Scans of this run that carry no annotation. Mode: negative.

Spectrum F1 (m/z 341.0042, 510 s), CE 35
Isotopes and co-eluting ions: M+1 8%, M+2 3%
Very strong (over 50%) at m/z 216.9890, 236.9952.
Medium (5 to 20%) at m/z 61.9879, 146.9658, 257.0020, 280.9849.
Weak (up to 5%) at m/z 63.0677, 92.1030, 123.9838, 260.9791.

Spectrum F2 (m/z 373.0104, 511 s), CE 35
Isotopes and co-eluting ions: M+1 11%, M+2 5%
Very strong (over 50%) at m/z 228.9891, 248.9954.
Strong (20 to 50%) at m/z 269.0020.
Medium (5 to 20%) at m/z 61.9880, 108.9724, 174.9558, 178.9924, 280.7766, 289.0089, 304.9142.

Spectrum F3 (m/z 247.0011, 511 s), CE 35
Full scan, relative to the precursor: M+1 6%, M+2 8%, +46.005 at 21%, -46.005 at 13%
Very strong (over 50%) at m/z 68.9953, 92.9952, 176.9977.
Strong (20 to 50%) at m/z 77.0870, 112.9853, 113.0016, 178.9929, 191.1035, 211.9749.

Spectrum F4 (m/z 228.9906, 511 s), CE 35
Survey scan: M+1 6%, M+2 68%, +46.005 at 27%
Very strong (over 50%) at m/z 92.9954.
Strong (20 to 50%) at m/z 68.9954, 92.9277, 112.9851, 132.9804.
Medium (5 to 20%) at m/z 61.0832, 97.9212, 142.9919, 208.9840.

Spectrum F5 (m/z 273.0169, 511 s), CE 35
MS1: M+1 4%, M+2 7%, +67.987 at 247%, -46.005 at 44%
Very strong (over 50%) at m/z 61.9879, 92.9953, 142.9920, 169.0079.
Strong (20 to 50%) at m/z 116.9951, 128.9953, 149.0013, 180.9890, 208.9842, 212.9967.

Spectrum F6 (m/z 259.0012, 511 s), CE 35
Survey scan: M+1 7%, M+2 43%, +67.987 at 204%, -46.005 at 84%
Very strong (over 50%) at m/z 102.9485, 146.9382, 154.9924.
Strong (20 to 50%) at m/z 58.9584, 61.9879, 174.9983, 191.9453.
Medium (5 to 20%) at m/z 149.9998, 150.0070, 150.0141.

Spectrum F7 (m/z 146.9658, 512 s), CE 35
Very strong (over 50%) at m/z 61.9881.

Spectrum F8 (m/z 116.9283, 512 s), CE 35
Very strong (over 50%) at m/z 99.9255, 116.9282.
Medium (5 to 20%) at m/z 73.0291.
Weak (up to 5%) at m/z 63.0094.

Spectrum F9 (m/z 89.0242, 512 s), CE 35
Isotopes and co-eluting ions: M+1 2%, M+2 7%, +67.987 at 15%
Very strong (over 50%) at m/z 89.0241.
Medium (5 to 20%) at m/z 54.2388, 63.5324, 65.3547, 66.6964, 67.3144, 68.8781, 79.4304.

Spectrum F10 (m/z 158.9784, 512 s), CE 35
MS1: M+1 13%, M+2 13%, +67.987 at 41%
Very strong (over 50%) at m/z 102.9884, 130.9833.
Medium (5 to 20%) at m/z 67.9828, 68.9953, 86.9933, 101.1041.

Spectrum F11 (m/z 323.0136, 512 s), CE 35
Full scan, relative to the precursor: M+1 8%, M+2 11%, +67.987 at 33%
Very strong (over 50%) at m/z 61.9880, 119.9467, 178.9923, 198.9986, 219.0047.
Strong (20 to 50%) at m/z 192.9889, 239.0106.
Medium (5 to 20%) at m/z 102.9564, 129.9751, 242.9886.

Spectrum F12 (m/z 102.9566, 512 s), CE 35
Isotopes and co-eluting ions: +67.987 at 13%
Very strong (over 50%) at m/z 59.0314, 64.4610, 64.5063, 67.1490, 92.7362.

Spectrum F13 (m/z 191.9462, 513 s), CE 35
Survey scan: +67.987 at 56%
Very strong (over 50%) at m/z 61.9881.
Medium (5 to 20%) at m/z 55.0168, 72.0501, 88.8957.

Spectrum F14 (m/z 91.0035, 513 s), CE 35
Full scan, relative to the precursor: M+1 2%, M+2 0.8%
Very strong (over 50%) at m/z 51.2291, 57.5806, 62.0632, 64.7948, 64.8429, 67.4984, 72.1480, 79.9418.

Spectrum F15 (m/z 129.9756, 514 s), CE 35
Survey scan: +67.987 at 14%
Very strong (over 50%) at m/z 61.9881.

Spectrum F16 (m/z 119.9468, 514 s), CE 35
Very strong (over 50%) at m/z 61.9881.
Medium (5 to 20%) at m/z 53.9684.
Weak (up to 5%) at m/z 97.0203, 110.1301.

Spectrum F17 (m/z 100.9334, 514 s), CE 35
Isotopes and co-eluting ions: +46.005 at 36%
Very strong (over 50%) at m/z 52.4899, 57.2731, 63.0406, 70.1802, 79.7583, 91.8186, 97.2883.

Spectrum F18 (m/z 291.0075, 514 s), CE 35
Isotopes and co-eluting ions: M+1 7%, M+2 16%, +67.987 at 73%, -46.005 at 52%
Very strong (over 50%) at m/z 166.9921, 186.9984.
Strong (20 to 50%) at m/z 116.9953, 207.0047.
Medium (5 to 20%) at m/z 92.9952, 104.8593, 117.0760, 182.9871, 230.9889, 269.2286.

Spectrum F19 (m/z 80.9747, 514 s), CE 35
Very strong (over 50%) at m/z 61.6712, 68.2268, 75.4966.

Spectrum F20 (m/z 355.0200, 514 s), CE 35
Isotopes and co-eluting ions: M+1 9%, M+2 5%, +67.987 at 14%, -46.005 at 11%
Very strong (over 50%) at m/z 204.9895, 210.9984, 231.0045.
Strong (20 to 50%) at m/z 190.9925, 251.0114.
Medium (5 to 20%) at m/z 61.9880, 218.9811, 246.8049, 270.9810, 271.0173.

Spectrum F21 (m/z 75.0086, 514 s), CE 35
Very strong (over 50%) at m/z 75.0083.
Strong (20 to 50%) at m/z 57.9841, 66.0801, 70.3817.

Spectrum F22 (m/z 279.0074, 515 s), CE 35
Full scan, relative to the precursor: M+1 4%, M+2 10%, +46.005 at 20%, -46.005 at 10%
Very strong (over 50%) at m/z 68.9954, 112.9854, 145.0079.
Strong (20 to 50%) at m/z 104.9954.
Medium (5 to 20%) at m/z 153.0871, 203.8516, 238.2684, 247.2302, 249.3018, 260.8121.

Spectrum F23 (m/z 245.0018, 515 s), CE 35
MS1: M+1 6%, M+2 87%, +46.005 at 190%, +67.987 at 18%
Very strong (over 50%) at m/z 180.9894, 204.9891.
Strong (20 to 50%) at m/z 61.9880, 154.9939, 224.9954.
Medium (5 to 20%) at m/z 129.1586, 138.0065, 180.0300.

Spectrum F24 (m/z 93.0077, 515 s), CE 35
Very strong (over 50%) at m/z 57.2127, 66.6046, 79.5219, 83.6773.

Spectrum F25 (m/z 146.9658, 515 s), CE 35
Very strong (over 50%) at m/z 61.9881.

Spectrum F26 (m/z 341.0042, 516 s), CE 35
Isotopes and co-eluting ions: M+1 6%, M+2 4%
Very strong (over 50%) at m/z 216.9891, 236.9954.
Medium (5 to 20%) at m/z 61.9881, 146.9655, 166.9924, 257.0025, 280.9850.
Weak (up to 5%) at m/z 119.9464, 262.3115, 302.2696.

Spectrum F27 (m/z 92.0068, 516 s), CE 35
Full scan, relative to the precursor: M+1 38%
Very strong (over 50%) at m/z 55.0588, 57.4535, 67.9425, 69.5648, 76.6826, 77.6555.

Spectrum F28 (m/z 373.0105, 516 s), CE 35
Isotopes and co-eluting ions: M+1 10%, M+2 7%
Very strong (over 50%) at m/z 228.9892, 248.9954.
Strong (20 to 50%) at m/z 269.0016.
Medium (5 to 20%) at m/z 61.9880, 146.9608, 174.9555, 178.9923, 244.9831, 289.0075.
Weak (up to 5%) at m/z 124.0037.

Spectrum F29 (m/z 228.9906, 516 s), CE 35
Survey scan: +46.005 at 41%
Very strong (over 50%) at m/z 68.9953, 92.9955, 112.9855.
Strong (20 to 50%) at m/z 92.9275, 108.9901, 132.9809, 208.9835.
Medium (5 to 20%) at m/z 110.0986, 142.9923, 182.9877.

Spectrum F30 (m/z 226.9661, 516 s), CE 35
Very strong (over 50%) at m/z 130.9834.
Strong (20 to 50%) at m/z 92.9955, 102.9882, 142.9924, 158.9783, 162.9984.
Medium (5 to 20%) at m/z 114.9884, 166.9922, 186.9986.

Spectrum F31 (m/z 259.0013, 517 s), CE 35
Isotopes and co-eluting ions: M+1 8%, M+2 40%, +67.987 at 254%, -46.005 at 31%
Very strong (over 50%) at m/z 102.9485, 154.9923, 174.9984.
Strong (20 to 50%) at m/z 61.9880, 146.9381.
Medium (5 to 20%) at m/z 144.8609, 149.9818, 150.0015, 191.9460, 192.9887.

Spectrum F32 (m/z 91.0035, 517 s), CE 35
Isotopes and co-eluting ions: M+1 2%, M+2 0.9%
Very strong (over 50%) at m/z 51.6859, 61.4406, 78.6785.

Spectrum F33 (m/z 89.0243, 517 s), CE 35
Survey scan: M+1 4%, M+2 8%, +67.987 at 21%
Very strong (over 50%) at m/z 89.0241.
Medium (5 to 20%) at m/z 50.2119, 57.7228, 61.2176, 62.1905, 79.5410.

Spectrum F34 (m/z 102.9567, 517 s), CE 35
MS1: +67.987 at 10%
Very strong (over 50%) at m/z 50.8452, 57.1628, 67.4273, 74.8099, 77.3458.

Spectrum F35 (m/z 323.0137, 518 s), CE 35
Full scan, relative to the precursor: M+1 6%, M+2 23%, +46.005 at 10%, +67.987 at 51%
Very strong (over 50%) at m/z 61.9881, 119.9466, 178.9924, 192.9890, 198.9982, 219.0048.
Strong (20 to 50%) at m/z 92.9953, 239.0111.
Medium (5 to 20%) at m/z 102.9565, 216.9896.

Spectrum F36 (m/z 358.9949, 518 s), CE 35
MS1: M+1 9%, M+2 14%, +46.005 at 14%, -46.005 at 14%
Very strong (over 50%) at m/z 254.9860.
Medium (5 to 20%) at m/z 92.9953, 204.9894, 274.9926.
Weak (up to 5%) at m/z 57.9252, 98.8957, 145.8434, 164.9267, 176.8676, 340.3864.

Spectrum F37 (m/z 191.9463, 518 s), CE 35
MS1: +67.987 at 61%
Very strong (over 50%) at m/z 61.9880.
Strong (20 to 50%) at m/z 173.5429.
Medium (5 to 20%) at m/z 60.1907, 66.4900, 74.4055, 92.8211, 104.6798, 162.3960, 163.9512, 176.6461.

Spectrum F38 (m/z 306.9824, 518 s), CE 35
Very strong (over 50%) at m/z 102.9565.
Medium (5 to 20%) at m/z 61.9880, 68.9955, 92.9953, 112.9851, 182.9869, 202.9933, 222.9997, 242.9855, 266.9862.

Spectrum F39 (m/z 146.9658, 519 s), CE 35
Very strong (over 50%) at m/z 61.9881.

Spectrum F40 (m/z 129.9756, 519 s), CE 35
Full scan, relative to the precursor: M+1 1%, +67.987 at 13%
Very strong (over 50%) at m/z 61.9881.

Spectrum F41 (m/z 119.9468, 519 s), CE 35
Very strong (over 50%) at m/z 61.9881.
Weak (up to 5%) at m/z 63.1425, 68.0772, 72.2833, 96.8780, 99.7152.

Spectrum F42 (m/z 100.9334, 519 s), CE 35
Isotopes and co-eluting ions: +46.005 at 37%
Very strong (over 50%) at m/z 53.2910, 61.3884, 65.7714, 71.1107, 74.4094, 80.9604, 83.7656.

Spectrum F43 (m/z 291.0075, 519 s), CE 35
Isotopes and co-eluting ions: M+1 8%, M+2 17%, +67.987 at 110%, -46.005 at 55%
Very strong (over 50%) at m/z 166.9923, 186.9985.
Strong (20 to 50%) at m/z 116.9952, 207.0050.
Medium (5 to 20%) at m/z 180.9886, 199.1462, 209.0618, 230.9885.

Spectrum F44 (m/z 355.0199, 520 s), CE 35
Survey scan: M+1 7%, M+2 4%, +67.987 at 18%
Very strong (over 50%) at m/z 190.9925, 204.9891, 210.9985, 231.0048.
Strong (20 to 50%) at m/z 251.0110.
Medium (5 to 20%) at m/z 61.9880, 150.9466, 220.9836, 248.9792, 270.9813.

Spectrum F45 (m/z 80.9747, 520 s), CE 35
Very strong (over 50%) at m/z 52.8944, 53.9240, 54.8548, 77.1643, 79.2759.

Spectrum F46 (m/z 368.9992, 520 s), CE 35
Very strong (over 50%) at m/z 164.9269, 178.9920, 216.9892, 244.9839, 264.9899.
Strong (20 to 50%) at m/z 61.9879, 136.9317, 174.9560, 205.0077, 225.0142.

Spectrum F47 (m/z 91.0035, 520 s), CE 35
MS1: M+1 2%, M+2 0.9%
Very strong (over 50%) at m/z 50.8875, 60.5689, 61.2128, 61.9527.

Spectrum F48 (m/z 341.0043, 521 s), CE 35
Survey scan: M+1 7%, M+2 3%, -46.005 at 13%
Very strong (over 50%) at m/z 216.9891, 236.9954.
Medium (5 to 20%) at m/z 61.9881, 166.9924, 232.9841, 257.0016.
Weak (up to 5%) at m/z 146.9656, 194.9868, 230.9862, 260.9790.

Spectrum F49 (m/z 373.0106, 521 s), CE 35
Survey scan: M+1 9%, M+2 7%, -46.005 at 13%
Very strong (over 50%) at m/z 228.9892, 248.9954.
Strong (20 to 50%) at m/z 269.0016.
Medium (5 to 20%) at m/z 61.9879, 146.9608, 174.9556, 178.9923, 198.9983, 289.0081.
Weak (up to 5%) at m/z 93.1106.

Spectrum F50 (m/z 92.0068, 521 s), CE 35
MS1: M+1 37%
Very strong (over 50%) at m/z 64.0406, 64.4008, 75.4237, 75.5001, 88.1746.

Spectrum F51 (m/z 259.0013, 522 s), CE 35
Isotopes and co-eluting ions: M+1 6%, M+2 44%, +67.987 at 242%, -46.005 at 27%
Very strong (over 50%) at m/z 102.9484, 146.9384, 154.9922, 174.9987.
Strong (20 to 50%) at m/z 61.9879.
Medium (5 to 20%) at m/z 58.9585, 64.0285, 115.9272, 115.9954.

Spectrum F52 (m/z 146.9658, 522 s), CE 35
Very strong (over 50%) at m/z 61.9881.

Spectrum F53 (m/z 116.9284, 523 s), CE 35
Very strong (over 50%) at m/z 99.9255, 116.9282.
Medium (5 to 20%) at m/z 73.0291.
Weak (up to 5%) at m/z 99.9588.

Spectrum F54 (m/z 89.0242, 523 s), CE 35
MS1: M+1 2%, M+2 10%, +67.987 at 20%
Very strong (over 50%) at m/z 89.0241.
Medium (5 to 20%) at m/z 62.4000, 65.8622, 69.7624, 70.0398, 83.5371.

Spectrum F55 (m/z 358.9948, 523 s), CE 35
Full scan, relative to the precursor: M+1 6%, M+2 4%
Very strong (over 50%) at m/z 254.9860.
Medium (5 to 20%) at m/z 92.9955, 232.9844, 274.9922.
Weak (up to 5%) at m/z 61.9879, 68.9953, 170.9871, 204.9890, 252.9909, 294.9988.

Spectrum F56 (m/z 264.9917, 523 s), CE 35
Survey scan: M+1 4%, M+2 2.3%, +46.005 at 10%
Very strong (over 50%) at m/z 68.9955, 112.9853.
Medium (5 to 20%) at m/z 61.9881, 130.9922.
Weak (up to 5%) at m/z 96.9596, 129.9754, 194.9880, 219.8452.

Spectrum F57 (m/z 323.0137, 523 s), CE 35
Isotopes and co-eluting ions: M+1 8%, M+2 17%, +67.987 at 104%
Very strong (over 50%) at m/z 61.9880, 119.9467, 130.9922, 178.9924, 192.9890, 198.9987, 219.0048.
Strong (20 to 50%) at m/z 92.9954, 239.0115.
Medium (5 to 20%) at m/z 129.9752.

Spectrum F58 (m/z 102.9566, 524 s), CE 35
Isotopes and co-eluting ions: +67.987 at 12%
Very strong (over 50%) at m/z 55.1059, 60.2057, 64.5640, 81.1305, 92.8872.

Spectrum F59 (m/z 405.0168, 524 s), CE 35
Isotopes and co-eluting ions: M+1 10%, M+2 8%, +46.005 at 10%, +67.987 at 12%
Very strong (over 50%) at m/z 240.9892, 260.9955, 281.0013.
Strong (20 to 50%) at m/z 301.0075.
Medium (5 to 20%) at m/z 61.9879, 149.9900, 150.0095, 254.9861, 302.9866, 325.6529.

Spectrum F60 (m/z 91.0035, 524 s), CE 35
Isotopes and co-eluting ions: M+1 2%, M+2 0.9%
Very strong (over 50%) at m/z 51.8154, 53.2174, 59.2936, 78.8085.

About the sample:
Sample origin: Vibrio cholerae
MS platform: Thermo Fusion Orbitrap
Study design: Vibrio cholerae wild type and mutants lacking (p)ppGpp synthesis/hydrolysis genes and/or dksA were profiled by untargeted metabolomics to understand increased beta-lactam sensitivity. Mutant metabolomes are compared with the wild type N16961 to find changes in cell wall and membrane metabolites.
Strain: N16961 background
Method: rp neg
Material: bacterial cells
Run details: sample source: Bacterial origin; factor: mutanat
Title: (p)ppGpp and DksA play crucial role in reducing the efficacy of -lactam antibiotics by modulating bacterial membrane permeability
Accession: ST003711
